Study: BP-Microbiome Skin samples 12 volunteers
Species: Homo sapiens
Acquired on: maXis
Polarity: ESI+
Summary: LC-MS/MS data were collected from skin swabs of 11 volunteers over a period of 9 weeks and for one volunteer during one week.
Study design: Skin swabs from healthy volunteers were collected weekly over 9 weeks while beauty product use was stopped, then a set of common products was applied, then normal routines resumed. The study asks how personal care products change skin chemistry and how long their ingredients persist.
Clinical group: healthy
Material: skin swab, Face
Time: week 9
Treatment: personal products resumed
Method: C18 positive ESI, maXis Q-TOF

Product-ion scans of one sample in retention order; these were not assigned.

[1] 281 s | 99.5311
[77.9998]=44
[88.0222]=100
[90.9160]=9

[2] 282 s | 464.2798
[81.0828]=42
[119.0855]=40
[133.0667]=41
[140.0610]=43
[149.0582]=42
[189.1147]=48
[231.1428]=41
[241.1446]=100
[242.1419]=40
[259.1483]=92
[308.1464]=47
[427.2639]=44
[429.2417]=63
[462.1655]=47

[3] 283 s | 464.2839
[105.0391]=44
[143.9030]=28
[149.0397]=24
[151.1094]=24
[157.1209]=23
[181.1280]=27
[193.1316]=24
[228.1273]=23
[245.1358]=23
[278.9693]=26
[355.1661]=23
[411.2400]=34
[429.2476]=100
[462.3236]=25

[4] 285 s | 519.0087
[99.0415]=65
[153.0929]=68
[163.1151]=69
[164.1016]=64
[173.1331]=72
[315.1652]=66
[381.2460]=73
[408.2097]=68
[411.2114]=66
[441.1488]=65
[449.2145]=72
[472.3539]=76
[489.5256]=75
[517.2945]=100

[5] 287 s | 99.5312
[82.0146]=100
[88.0241]=96
[99.5317]=94

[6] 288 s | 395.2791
[101.0658]=46
[114.0898]=55
[135.1086]=45
[151.1120]=58
[211.1780]=47
[221.0877]=48
[239.1600]=46
[247.1293]=45
[265.1499]=63
[355.1051]=100
[356.1111]=49
[373.1102]=45
[377.2703]=46
[377.3707]=52

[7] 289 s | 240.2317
[89.0604]=14
[140.0329]=19
[163.0694]=16
[163.0974]=15
[194.1507]=10
[195.1214]=14
[195.9414]=2
[204.0858]=16
[205.1151]=14
[221.1113]=14
[221.1438]=10
[223.1319]=15
[240.2351]=100

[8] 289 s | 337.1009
[99.0415]=58
[109.1058]=76
[123.1195]=64
[144.9639]=54
[147.1164]=52
[149.1342]=66
[151.0948]=53
[177.0605]=79
[187.1461]=53
[258.1466]=55
[265.1285]=97
[319.1233]=52
[331.2140]=61
[335.2172]=100

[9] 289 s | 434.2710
[121.1029]=45
[126.0997]=52
[171.0989]=47
[175.0979]=50
[206.1299]=46
[207.0986]=42
[210.1076]=59
[227.1282]=62
[235.0948]=52
[240.2249]=56
[245.1426]=100
[291.1592]=55
[315.1654]=47
[399.2400]=76

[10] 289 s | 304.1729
[90.9767]=20
[97.0985]=23
[103.0379]=19
[113.0550]=20
[135.9000]=18
[148.9870]=100
[149.9948]=22
[168.0031]=21
[172.9763]=21
[183.1698]=15
[223.2091]=20
[229.0833]=20
[249.1867]=17
[286.1975]=20

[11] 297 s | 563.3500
[109.8504]=95
[135.1130]=74
[139.1075]=74
[153.0954]=71
[184.0722]=71
[214.1348]=81
[225.2422]=100
[252.1546]=89
[285.0250]=69
[307.1319]=67
[387.1845]=71
[401.2276]=70
[544.3235]=74
[561.4384]=76

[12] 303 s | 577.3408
[133.0829]=53
[167.1128]=56
[217.1358]=94
[224.0892]=53
[227.1240]=56
[278.2794]=52
[293.2253]=67
[351.1989]=56
[361.2049]=52
[415.2285]=54
[490.1904]=52
[540.3107]=61
[575.3162]=100
[575.3915]=54

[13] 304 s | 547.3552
[97.0652]=100
[107.0865]=67
[127.0794]=55
[151.1095]=56
[163.0745]=51
[203.1327]=74
[269.1693]=70
[293.1605]=52
[335.2202]=54
[413.2309]=51
[495.3230]=68
[519.5604]=63
[527.0000]=59
[545.3551]=94

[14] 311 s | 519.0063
[93.0687]=84
[137.1078]=89
[141.0958]=77
[151.1095]=81
[196.1196]=73
[228.1305]=84
[241.1285]=71
[295.1141]=79
[315.1689]=71
[343.2337]=89
[422.2291]=94
[498.4818]=96
[502.2215]=100
[508.0117]=89

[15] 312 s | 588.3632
[135.0855]=40
[141.0958]=40
[171.1015]=39
[173.1463]=39
[175.1005]=39
[213.1148]=51
[227.1223]=100
[231.1762]=38
[260.1018]=39
[401.2137]=49
[415.2404]=44
[429.2471]=39
[477.2315]=34
[553.2960]=47

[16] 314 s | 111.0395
[88.0241]=49
[91.0260]=100
[99.0119]=42

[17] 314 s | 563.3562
[175.0742]=45
[177.1266]=40
[229.1374]=41
[253.2069]=47
[275.1272]=100
[297.1100]=75
[315.1124]=46
[363.2023]=45
[370.2220]=41
[421.2533]=46
[496.2606]=43
[527.3193]=57
[530.3915]=41
[563.3510]=60

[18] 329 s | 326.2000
[81.0685]=17
[95.0855]=33
[144.0365]=41
[178.0935]=17
[183.1731]=100
[200.2009]=17
[201.1857]=20
[219.2034]=18
[235.2471]=22
[266.8974]=17
[268.2689]=23
[291.2043]=20
[314.1285]=17
[326.1987]=94

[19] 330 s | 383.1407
[95.0932]=18
[170.0603]=18
[192.1338]=18
[239.1294]=27
[257.1413]=33
[275.1536]=44
[275.2366]=18
[293.1647]=30
[293.2251]=19
[338.7159]=20
[365.1332]=76
[366.1355]=90
[367.2063]=23
[383.1418]=100

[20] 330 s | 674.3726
[148.9893]=21
[165.1270]=7
[167.0032]=10
[239.1335]=8
[308.9606]=11
[331.1549]=100
[332.1570]=19
[333.1541]=9
[347.1205]=8
[353.1347]=13
[365.1318]=19
[639.3171]=7
[655.2841]=8
[672.3104]=13

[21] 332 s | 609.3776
[135.1224]=20
[190.9508]=18
[207.0985]=20
[225.1228]=20
[286.1739]=17
[293.2135]=21
[308.2896]=19
[310.2159]=18
[326.2016]=100
[327.2009]=30
[328.1134]=21
[398.2859]=19
[575.3626]=24
[576.3835]=24

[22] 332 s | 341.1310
[105.0391]=44
[111.8849]=44
[135.0808]=45
[136.9229]=79
[139.1145]=54
[163.0773]=48
[164.0762]=55
[171.0989]=46
[189.1147]=56
[223.2536]=73
[259.1728]=51
[269.2279]=47
[323.1666]=52
[341.1337]=100

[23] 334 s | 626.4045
[148.9885]=33
[162.1062]=33
[197.0840]=33
[268.1982]=35
[273.0742]=31
[326.2041]=100
[326.2476]=35
[327.1982]=44
[339.0930]=39
[341.1365]=48
[401.2073]=30
[593.3734]=34
[611.3952]=31
[623.3492]=30

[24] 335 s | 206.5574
[103.0722]=27
[105.0350]=100
[105.0575]=34
[106.0460]=25
[161.9139]=11
[176.9970]=30
[179.0036]=36
[195.0507]=64
[197.0098]=16
[198.0144]=31
[205.0554]=25

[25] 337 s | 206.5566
[77.0372]=30
[105.0331]=100
[160.9920]=27
[168.9914]=22
[178.9941]=28
[179.0207]=24
[184.1883]=9
[195.0481]=52
[197.7711]=12
[198.1264]=12
[204.0547]=33

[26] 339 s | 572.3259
[120.9575]=100
[127.0413]=39
[183.1026]=44
[209.1492]=42
[289.1440]=66
[291.2304]=41
[337.1054]=64
[498.8459]=60
[523.3282]=45
[526.3203]=48
[537.3135]=58
[553.0388]=41
[553.3381]=45
[558.2919]=52

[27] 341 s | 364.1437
[81.0686]=100
[124.1186]=83
[163.0593]=100
[172.9423]=80
[179.1750]=78
[190.1249]=94
[192.1945]=71
[208.8589]=83
[265.1661]=80
[269.1138]=77
[279.0924]=78
[327.2463]=80
[331.2610]=74
[362.2332]=80

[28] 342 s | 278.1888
[80.9469]=76
[92.0550]=68
[115.1104]=78
[133.1012]=100
[141.0982]=74
[159.1183]=79
[203.0902]=84
[216.0884]=68
[217.1563]=63
[218.1183]=64
[220.9370]=59
[223.1973]=71
[233.1451]=64
[264.8879]=66

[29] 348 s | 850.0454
[177.1266]=36
[209.1147]=36
[255.2292]=26
[311.1340]=33
[335.1802]=28
[367.2675]=31
[404.2793]=26
[429.9476]=26
[522.8326]=31
[675.2967]=31
[700.2418]=27
[802.3711]=27
[805.3583]=28
[807.9985]=100

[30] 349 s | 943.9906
[137.0263]=33
[141.0911]=27
[155.0398]=38
[183.0999]=27
[313.0409]=28
[367.1341]=30
[416.1565]=31
[417.2237]=32
[435.2233]=29
[525.0714]=28
[593.3298]=27
[658.2955]=27
[899.6830]=30
[943.9857]=100

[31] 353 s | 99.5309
[90.5271]=100
[97.0300]=40
[97.1455]=14
[97.2984]=14
[99.5328]=85

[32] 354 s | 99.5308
[79.0162]=45
[88.0232]=100
[97.0271]=51

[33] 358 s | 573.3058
[161.0802]=69
[245.1457]=68
[249.1039]=56
[275.1708]=57
[313.2691]=100
[314.2792]=85
[334.2237]=60
[356.3662]=80
[385.2157]=60
[393.2556]=80
[443.1220]=58
[521.3156]=71
[541.3715]=70
[571.3928]=60

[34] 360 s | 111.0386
[87.0012]=90
[88.0222]=82
[91.0241]=100
[99.0138]=84

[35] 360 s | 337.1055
[85.0285]=26
[102.0233]=25
[139.1145]=27
[151.0875]=23
[153.1224]=26
[175.0768]=21
[184.1720]=19
[217.1415]=18
[289.1814]=16
[290.1796]=13
[294.2131]=26
[309.0475]=20
[335.3401]=20
[337.1079]=100

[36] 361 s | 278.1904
[117.0701]=28
[148.1380]=24
[151.0752]=21
[175.1083]=24
[179.0871]=27
[193.0967]=30
[196.9500]=26
[205.0979]=31
[221.1230]=31
[225.1497]=17
[233.1344]=100
[243.2010]=30
[251.0573]=20
[261.2475]=32

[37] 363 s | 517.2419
[137.0985]=22
[155.1117]=22
[177.1127]=22
[201.7723]=27
[205.0384]=23
[227.2008]=23
[236.9793]=23
[359.9819]=22
[372.1602]=30
[459.2522]=23
[459.3072]=39
[515.2379]=22
[515.3801]=33
[517.2429]=100

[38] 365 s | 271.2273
[111.1168]=47
[125.0951]=58
[139.0748]=78
[153.1349]=100
[158.9605]=29
[183.1754]=51
[193.1936]=87
[217.1916]=65
[224.2202]=58
[226.1294]=87
[232.0114]=76
[253.2167]=66

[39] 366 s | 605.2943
[89.0567]=9
[111.0413]=9
[116.8810]=8
[124.0854]=15
[197.1427]=8
[214.9357]=9
[227.1348]=8
[240.2188]=9
[383.2285]=9
[399.2288]=9
[481.3226]=9
[485.3475]=16
[603.3251]=14
[605.2949]=100

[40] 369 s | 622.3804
[89.0582]=50
[98.0903]=31
[133.0874]=67
[155.1042]=30
[155.1834]=34
[175.1321]=30
[177.1134]=40
[243.2322]=31
[365.1341]=44
[373.9685]=30
[436.3231]=30
[525.4057]=53
[542.4275]=100
[619.3718]=30

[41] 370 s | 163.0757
[105.0331]=36
[109.6338]=6
[117.9624]=15
[163.0778]=100

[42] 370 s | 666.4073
[89.0567]=53
[155.1735]=38
[181.1147]=38
[194.1230]=37
[230.1436]=38
[365.1398]=100
[369.1862]=37
[370.8879]=46
[377.1948]=63
[399.2467]=42
[461.1492]=38
[474.1964]=43
[561.2736]=40
[586.4556]=65

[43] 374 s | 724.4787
[193.1189]=12
[211.2046]=12
[275.2566]=17
[308.9568]=22
[354.2331]=100
[355.2322]=27
[356.2350]=16
[364.8827]=15
[372.2378]=21
[375.1573]=12
[381.1649]=19
[393.1591]=24
[441.3244]=14
[480.2502]=13

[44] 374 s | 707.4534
[163.0717]=20
[227.1513]=11
[237.1138]=12
[317.2652]=10
[321.2184]=9
[341.2526]=10
[354.2316]=49
[354.3052]=9
[364.6548]=9
[365.1374]=100
[366.1366]=16
[373.2462]=9
[403.3165]=12
[591.2398]=9

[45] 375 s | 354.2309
[107.0710]=56
[109.0995]=52
[123.1096]=27
[144.0307]=73
[175.1110]=25
[183.0945]=26
[187.0292]=25
[210.8950]=25
[212.2109]=30
[247.2293]=28
[295.2302]=34
[296.2969]=37
[337.2013]=26
[354.2276]=100

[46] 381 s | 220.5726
[105.0321]=59
[164.9075]=4
[172.1198]=44
[179.0047]=22
[197.0141]=40
[209.0667]=100
[209.1808]=12
[210.0673]=41
[215.0241]=38

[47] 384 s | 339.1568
[135.1756]=12
[142.9414]=32
[160.9465]=27
[173.1619]=31
[183.2047]=14
[196.7631]=32
[227.0268]=24
[281.8355]=12
[295.0252]=35
[301.2241]=24
[323.1844]=38
[323.2274]=20
[337.1144]=30
[339.1554]=100

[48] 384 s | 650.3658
[99.0791]=32
[117.0938]=28
[140.0658]=33
[163.0694]=32
[168.1113]=27
[269.1398]=28
[293.2115]=33
[304.2055]=28
[313.7552]=31
[339.1587]=100
[365.1386]=46
[402.8654]=29
[440.3392]=29
[647.3901]=27

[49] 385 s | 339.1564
[97.1043]=25
[142.1248]=21
[142.9389]=54
[163.0719]=14
[213.0424]=15
[217.1298]=12
[223.1734]=21
[236.9852]=14
[313.2096]=12
[319.2652]=14
[321.2040]=21
[325.3250]=7
[337.1045]=15
[339.1581]=100

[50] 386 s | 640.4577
[175.1452]=46
[202.1647]=46
[275.1806]=46
[286.9209]=45
[312.2217]=100
[339.1488]=45
[341.2230]=42
[353.1647]=53
[364.2714]=52
[365.1359]=50
[367.2596]=43
[541.1724]=46
[558.8177]=47
[623.4582]=43

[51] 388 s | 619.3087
[133.0897]=5
[227.1258]=4
[266.0831]=5
[279.1589]=4
[290.9320]=4
[339.1773]=4
[339.2530]=5
[472.6913]=5
[499.3654]=8
[500.3663]=13
[539.3536]=7
[549.2447]=6
[617.2914]=4
[619.3093]=100

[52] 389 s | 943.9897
[125.0950]=49
[193.1051]=28
[259.1601]=39
[271.2149]=34
[301.1846]=27
[365.1638]=30
[371.1655]=30
[411.2077]=28
[433.6696]=30
[445.2756]=31
[468.0996]=28
[474.3463]=37
[575.1674]=29
[943.9872]=100

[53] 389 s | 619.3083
[203.1836]=5
[225.1049]=4
[228.1995]=5
[243.1297]=4
[277.2157]=4
[279.1786]=4
[300.2071]=4
[337.3745]=4
[338.7891]=5
[381.2111]=4
[428.1726]=4
[499.3595]=5
[515.3502]=6
[619.3090]=100

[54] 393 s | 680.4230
[92.1161]=52
[113.1291]=52
[133.0839]=84
[174.8008]=60
[187.1626]=70
[193.1604]=57
[337.2069]=57
[383.1935]=66
[384.9466]=52
[450.2646]=61
[596.9624]=63
[600.4661]=98
[601.4666]=100
[677.4579]=65

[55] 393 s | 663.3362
[102.0696]=22
[137.1334]=19
[183.1107]=19
[220.1046]=19
[227.1272]=18
[251.1772]=21
[291.1627]=22
[298.2061]=19
[385.2470]=26
[420.6540]=24
[493.3645]=20
[543.3788]=26
[561.3927]=19
[663.3354]=100

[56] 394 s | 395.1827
[89.0567]=30
[119.0878]=24
[133.0599]=25
[135.0185]=24
[179.0766]=22
[227.1977]=51
[263.1404]=27
[283.0852]=21
[327.1852]=29
[327.2104]=30
[351.8698]=20
[379.3700]=21
[393.1611]=28
[395.1853]=100

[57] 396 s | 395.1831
[203.1213]=20
[217.1973]=21
[227.2030]=49
[246.0616]=21
[254.2456]=29
[277.1463]=31
[295.1141]=30
[309.2791]=100
[327.2103]=22
[330.6896]=22
[337.1082]=29
[376.2169]=21
[393.2083]=25
[395.1823]=59

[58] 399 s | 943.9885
[227.1256]=33
[237.1106]=39
[361.0119]=38
[385.2389]=35
[510.1644]=36
[564.6553]=48
[639.1716]=40
[665.2142]=38
[672.4683]=36
[792.2947]=38
[795.0950]=36
[897.3944]=37
[909.4940]=34
[943.9839]=100

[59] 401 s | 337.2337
[103.9419]=83
[114.0889]=76
[123.1217]=79
[224.9738]=35
[237.1261]=100
[251.1141]=73
[265.2180]=71
[279.0957]=41
[293.2014]=71
[295.2200]=81
[300.1590]=81
[320.2857]=63
[321.1151]=83
[321.1864]=27

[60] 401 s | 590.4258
[89.0604]=58
[149.0905]=53
[149.1318]=53
[165.0913]=80
[172.1093]=62
[215.1514]=53
[257.2435]=52
[266.9756]=55
[287.7703]=62
[289.1783]=74
[291.2289]=100
[292.2389]=54
[295.1449]=54
[457.2685]=57

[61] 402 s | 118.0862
[88.5996]=34
[118.0872]=100

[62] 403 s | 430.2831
[89.0680]=40
[99.0456]=40
[133.0841]=40
[155.0993]=36
[221.1440]=45
[278.1833]=41
[301.7214]=46
[309.2830]=55
[333.2979]=99
[334.3074]=100
[340.2089]=50
[355.2003]=44
[380.2883]=42
[428.3843]=41

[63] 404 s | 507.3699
[89.0587]=41
[99.1188]=27
[102.0676]=26
[127.0750]=26
[133.0887]=30
[155.0969]=27
[182.2054]=32
[222.9718]=32
[406.2526]=42
[498.8602]=38
[499.3694]=35
[501.3374]=26
[503.2873]=27
[507.3697]=100

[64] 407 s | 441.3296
[89.0616]=39
[133.0886]=43
[186.1116]=40
[208.1328]=33
[265.1696]=62
[271.2510]=35
[276.1479]=34
[331.1699]=54
[340.2062]=100
[383.1851]=40
[421.3067]=35
[422.3493]=49
[433.3127]=45
[435.3066]=35

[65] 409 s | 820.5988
[89.0586]=24
[133.0835]=23
[134.0939]=15
[169.1906]=14
[184.0724]=12
[189.0384]=12
[206.9986]=13
[221.1440]=15
[249.1241]=14
[329.0975]=13
[369.2361]=14
[564.3915]=15
[738.4999]=12
[820.5954]=100

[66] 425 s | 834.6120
[89.0589]=14
[97.1053]=14
[133.0873]=13
[177.1105]=22
[192.1449]=8
[323.1022]=10
[369.2962]=14
[465.2220]=9
[471.2390]=10
[599.3881]=9
[792.1326]=9
[817.5924]=15
[831.4890]=11
[834.6153]=100

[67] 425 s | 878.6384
[83.0494]=45
[89.0595]=31
[113.1311]=31
[133.0863]=64
[172.1067]=32
[241.1562]=28
[279.1653]=27
[340.1516]=29
[418.9104]=30
[431.3211]=35
[490.3265]=33
[828.5969]=30
[847.5881]=28
[878.6389]=100

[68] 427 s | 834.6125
[87.0495]=10
[89.0604]=8
[89.0735]=8
[97.1063]=8
[108.9396]=8
[133.0841]=32
[177.1145]=13
[227.2357]=13
[271.2673]=7
[516.2784]=12
[639.3777]=8
[651.4427]=10
[817.5714]=7
[834.6111]=100

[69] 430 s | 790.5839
[99.1226]=35
[124.0853]=41
[188.1018]=44
[276.2038]=35
[277.1859]=41
[297.2111]=36
[317.9488]=49
[354.1404]=40
[429.8278]=34
[441.3116]=34
[511.3326]=34
[516.3209]=46
[747.4506]=36
[790.5819]=100

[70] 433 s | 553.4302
[81.0721]=43
[125.0972]=43
[133.0890]=43
[143.1148]=39
[200.0308]=45
[236.1597]=46
[255.2314]=65
[339.1662]=43
[365.2966]=48
[371.2241]=58
[457.3638]=41
[473.3194]=66
[538.3861]=41
[553.4375]=100

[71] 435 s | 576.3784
[133.0862]=28
[177.1109]=37
[232.1233]=15
[233.0753]=14
[283.1738]=31
[307.2610]=13
[330.2994]=13
[397.2118]=13
[398.3496]=23
[479.3955]=73
[480.3954]=19
[496.4224]=100
[497.4254]=56
[539.0383]=14

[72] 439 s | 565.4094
[89.0612]=62
[102.0650]=68
[133.0845]=99
[139.1076]=61
[146.1031]=63
[177.1094]=73
[181.0132]=56
[221.1410]=58
[307.2402]=72
[340.7205]=59
[450.2647]=100
[477.2883]=57
[556.8950]=69
[565.4101]=66

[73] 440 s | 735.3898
[117.9884]=8
[124.0832]=9
[177.1135]=8
[198.9780]=9
[217.0451]=8
[223.1439]=8
[378.3315]=14
[403.1890]=10
[455.3663]=8
[504.7509]=9
[530.0852]=8
[615.4359]=22
[634.4568]=10
[735.3914]=100

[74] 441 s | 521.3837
[102.0716]=57
[133.0842]=57
[221.1381]=48
[232.1423]=52
[265.1676]=55
[287.1805]=50
[298.1785]=51
[318.2185]=52
[350.2123]=51
[406.2483]=69
[512.8781]=77
[513.3704]=100
[514.8678]=54
[515.3492]=50

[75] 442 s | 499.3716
[97.0280]=44
[103.0661]=45
[117.0939]=53
[124.0787]=52
[133.0867]=100
[155.1091]=55
[177.1165]=54
[353.2433]=42
[395.2269]=54
[452.1519]=44
[490.8685]=75
[491.3521]=79
[492.3492]=49
[497.3601]=45

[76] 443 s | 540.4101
[89.0604]=69
[102.0655]=36
[135.1201]=36
[173.1175]=31
[195.1519]=41
[205.1236]=42
[254.1378]=29
[347.3017]=33
[401.2193]=39
[423.2182]=34
[446.9171]=35
[476.8321]=31
[527.3560]=30
[540.4118]=100

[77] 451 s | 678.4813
[169.1000]=10
[179.1058]=8
[241.1347]=9
[323.1846]=9
[343.2017]=8
[349.2804]=11
[487.3511]=8
[504.2551]=11
[598.4932]=9
[639.6395]=9
[674.5561]=9
[675.5303]=10
[676.4802]=8
[678.4832]=100

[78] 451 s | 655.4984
[85.0982]=36
[89.0606]=40
[133.0873]=38
[177.1092]=51
[205.1407]=37
[241.2555]=38
[283.2725]=37
[285.2786]=72
[295.9418]=52
[398.2504]=37
[475.7215]=37
[537.1890]=35
[598.3571]=41
[655.4909]=100

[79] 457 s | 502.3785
[129.0548]=5
[151.0986]=5
[195.1287]=5
[260.1535]=5
[283.2752]=6
[293.2324]=5
[347.8989]=6
[367.2884]=5
[405.3593]=43
[406.3583]=9
[413.2181]=6
[474.2101]=5
[499.8950]=5
[502.3810]=100

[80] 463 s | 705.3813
[211.0943]=5
[220.1606]=6
[240.0956]=5
[412.2888]=5
[537.0463]=5
[585.4273]=10
[585.4922]=5
[586.4266]=15
[604.4536]=9
[605.4462]=5
[606.4761]=5
[641.1539]=5
[680.2237]=6
[705.3774]=100

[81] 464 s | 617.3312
[89.0586]=15
[111.1209]=14
[115.0742]=14
[115.0891]=13
[151.0949]=14
[165.0913]=16
[217.0919]=15
[227.1162]=15
[297.2833]=15
[312.2220]=14
[325.2141]=15
[445.2588]=13
[451.3029]=17
[617.3329]=100

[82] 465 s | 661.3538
[221.1350]=10
[223.1023]=11
[244.0017]=10
[267.1868]=12
[282.2263]=11
[287.1468]=13
[331.1815]=11
[344.2079]=13
[366.2016]=11
[541.3970]=14
[651.5346]=12
[659.3315]=11
[659.4450]=10
[661.3572]=100

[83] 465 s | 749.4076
[115.0891]=8
[313.2802]=8
[325.2105]=8
[337.3054]=8
[343.3196]=7
[629.4619]=15
[630.4630]=10
[631.4547]=10
[635.4284]=7
[647.4736]=10
[679.4929]=7
[745.5897]=7
[747.5175]=8
[749.4099]=100

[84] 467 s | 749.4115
[194.1037]=16
[205.1636]=20
[239.1017]=13
[242.8511]=15
[249.1617]=14
[268.9477]=15
[347.2574]=13
[408.3748]=13
[410.3013]=19
[589.2358]=14
[648.4715]=25
[711.5181]=13
[717.5068]=13
[749.4099]=100

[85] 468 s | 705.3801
[97.1006]=16
[99.1188]=20
[99.9180]=25
[101.0759]=18
[105.0739]=19
[140.0683]=16
[218.9266]=19
[243.1363]=19
[450.8219]=16
[528.5030]=16
[585.4273]=20
[626.4907]=22
[650.4446]=17
[705.3796]=100

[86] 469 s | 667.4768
[89.0598]=37
[90.0632]=30
[117.0896]=43
[133.0851]=47
[320.2680]=26
[341.7723]=28
[658.9666]=66
[659.4680]=50
[659.9576]=29
[660.4653]=27
[661.9177]=26
[661.9523]=29
[665.4405]=25
[667.4766]=100

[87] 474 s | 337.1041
[108.0721]=39
[135.0371]=4
[151.1194]=44
[295.0665]=31
[297.2354]=23
[312.2397]=30
[320.1578]=22
[320.2938]=36
[331.2157]=27
[335.2022]=18
[335.2532]=28
[337.1073]=100

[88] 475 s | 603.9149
[89.0578]=48
[111.1188]=42
[123.9482]=30
[129.9981]=30
[133.0875]=45
[177.1136]=58
[301.2174]=31
[481.2921]=40
[592.9237]=100
[593.4241]=93
[595.4105]=47
[601.4363]=53
[601.9371]=52
[603.9086]=82

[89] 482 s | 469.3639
[90.0633]=53
[102.0857]=58
[133.0864]=66
[149.1319]=55
[177.1123]=66
[199.1207]=52
[239.1510]=57
[334.7693]=61
[340.2075]=100
[357.3438]=78
[408.3298]=57
[449.3929]=60
[460.8552]=83
[463.3276]=54

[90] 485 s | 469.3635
[89.0597]=100
[127.0795]=55
[133.0876]=61
[134.0916]=53
[140.0707]=76
[141.1668]=58
[229.0324]=48
[232.1356]=50
[253.1978]=61
[340.2255]=46
[450.3999]=48
[464.2499]=58
[467.3476]=77
[469.3638]=57

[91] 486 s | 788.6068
[97.0986]=12
[133.0848]=27
[177.1128]=18
[213.0195]=12
[222.1474]=12
[223.1619]=11
[303.1770]=11
[379.3084]=13
[487.3210]=13
[511.3414]=13
[651.4540]=12
[721.4852]=12
[772.5697]=13
[788.6110]=100
